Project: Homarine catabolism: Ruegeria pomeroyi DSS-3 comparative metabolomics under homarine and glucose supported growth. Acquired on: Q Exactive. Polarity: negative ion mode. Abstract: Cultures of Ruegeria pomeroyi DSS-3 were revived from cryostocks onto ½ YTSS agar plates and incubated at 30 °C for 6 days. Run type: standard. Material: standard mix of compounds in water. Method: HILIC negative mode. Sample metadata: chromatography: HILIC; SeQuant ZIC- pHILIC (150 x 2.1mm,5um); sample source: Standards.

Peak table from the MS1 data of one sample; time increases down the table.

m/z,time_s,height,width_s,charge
336.8985,1184,5.1e4,14,-
123.9773,1184,3.5e4,23,-
194.9053,1184,3.4e4,20,-
112.0140,1185,4.0e4,13,-
74.9925,1186,4.3e5,10,-
151.0615,1187,3.9e4,21,-
320.8955,1187,3.5e4,12,-
214.0812,1188,1.6e5,24,-
61.0084,1188,4.8e4,6,-
283.6296,1188,3.5e4,55,-
115.0025,1188,3.1e4,6,-
61.0037,1191,5.7e4,21,-
126.0297,1191,4.6e4,53,-
172.9695,1191,4.1e4,12,-
104.0241,1191,3.8e4,9,-
84.0272,1192,4.5e4,24,-
176.0458,1192,3.7e4,12,-
200.0936,1193,3.6e4,10,-
225.0889,1194,3.9e4,12,-
160.0620,1194,3.8e4,13,-
159.0303,1194,3.3e4,8,-
204.0886,1194,3.3e4,8,-
120.0192,1194,7.1e4,23,-
68.9945,1194,5.0e4,58,-
174.0776,1194,4.0e4,17,-
165.0406,1194,3.1e4,15,-
131.0352,1195,3.0e5,32,-
123.0188,1195,8.3e4,12,-
119.0603,1195,5.9e4,47,-
115.0137,1195,5.1e4,26,-
210.0780,1195,4.8e4,15,-
164.0821,1195,4.6e4,16,-
226.8340,1195,3.6e4,28,-
71.0125,1196,4.5e4,10,-
141.0295,1196,3.4e4,17,-
115.0057,1197,3.4e4,34,-
284.2674,1198,3.3e4,17,-
96.9589,1199,3.0e5,190,-
228.0886,1199,5.8e4,43,-
156.9956,1199,4.3e4,31,-
